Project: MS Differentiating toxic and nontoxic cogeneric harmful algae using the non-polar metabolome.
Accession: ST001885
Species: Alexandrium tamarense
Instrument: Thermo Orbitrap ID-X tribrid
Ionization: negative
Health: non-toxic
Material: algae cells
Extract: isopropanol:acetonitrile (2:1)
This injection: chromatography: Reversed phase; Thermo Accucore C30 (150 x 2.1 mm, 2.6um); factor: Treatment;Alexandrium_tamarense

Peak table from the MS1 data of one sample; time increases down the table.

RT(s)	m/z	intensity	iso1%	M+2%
121	461.364	1.4e5	-	-
121	544.290	9.9e4	-	-
121	903.542	9.8e4	-	-
121	439.354	9.7e4	-	-
121	1795.077	1.8e5	122	68
121	507.370	1.2e5	-	-
121	1198.751	1.1e5	-	-
122	1305.710	6.2e5	87	-
122	629.348	4.9e5	49	13
122	397.332	4.2e5	40	-
122	990.532	3.3e5	122	-
122	1621.391	2.5e5	65	-
122	727.394	1.7e5	47	-
122	1235.216	1.6e5	164	-
122	1866.574	1.4e5	-	-
122	881.484	1.4e5	-	-
122	1550.395	1.3e5	237	-
122	299.259	1.3e5	-	-
122	648.343	1.2e5	-	-
122	395.317	1.2e5	-	-
122	692.459	6.2e5	31	-
122	594.385	5.2e5	33	-
122	395.244	3.7e5	-	-
122	883.452	2.7e5	43	-
122	735.501	2.6e5	-	-
122	417.211	2.0e5	-	-
122	717.422	2.0e5	38	-
122	1621.892	1.9e5	46	-
122	1937.068	1.8e5	60	-
122	271.228	1.5e5	-	-
122	747.396	1.5e5	-	-
122	543.334	1.4e5	-	-
122	864.429	1.2e5	-	-
123	689.246	6.4e5	45	14
123	711.501	4.5e5	44	-
123	618.385	3.9e5	37	-
123	769.441	3.4e5	42	-
123	705.242	2.9e5	48	-
123	425.252	2.5e5	-	-
123	879.431	1.7e5	-	-
123	450.359	1.6e5	42	-
123	646.417	1.6e5	-	-
123	451.251	1.5e5	-	-
123	758.485	1.2e5	-	-
123	413.270	9.8e4	-	-
123	580.339	3.2e5	44	-
123	759.396	2.7e5	56	-
123	1665.958	1.1e5	-	-
124	383.328	3.6e5	-	-
124	887.481	1.9e5	-	-
125	743.341	1.4e5	-	-
125	1313.557	1.3e5	-	-
125	409.227	1.1e5	-	-
125	619.020	1.0e5	-	-
125	395.259	5.3e5	32	13
125	809.436	5.1e5	45	-
125	381.247	4.1e5	-	-
125	877.499	3.0e5	47	-
125	560.380	3.0e5	-	-
125	589.322	2.1e5	-	-
125	661.485	1.7e5	67	-
125	339.290	1.5e5	-	-
125	1128.541	1.4e5	-	-
125	895.474	1.4e5	52	-
125	963.495	1.2e5	-	-
125	451.180	1.2e5	-	-
125	226.995	1.2e5	-	-
125	1111.485	1.0e5	105	-
125	692.344	9.9e4	-	-
126	375.127	4.9e5	-	-
126	911.505	4.7e5	59	14
126	665.325	4.7e5	39	28
126	723.397	4.4e5	45	-
126	275.202	3.5e5	-	-
126	515.339	3.5e5	42	-
126	915.383	3.2e5	52	-
126	773.413	3.0e5	47	-
126	1083.490	2.9e5	81	-
126	746.359	2.8e5	75	-
126	1315.535	2.6e5	62	47
126	831.421	1.5e5	-	-
126	401.254	1.3e5	-	-
126	419.295	1.2e5	-	-
126	1620.040	1.2e5	128	-
126	1279.355	5.4e5	112	64
126	939.383	4.8e5	64	-
126	1113.464	4.4e5	83	30
126	375.236	3.0e5	-	-
126	852.478	2.3e5	48	-
126	707.161	2.3e5	48	-
126	701.373	1.8e5	-	-
126	701.459	1.6e5	-	-
126	675.150	1.4e5	-	-
126	854.491	1.4e5	-	-
126	369.301	9.8e4	-	-
126	1250.383	9.7e4	-	-
126	358.994	9.6e4	-	-
127	513.311	6.5e5	22	-
127	489.278	5.7e5	43	-
127	987.515	4.4e5	53	-
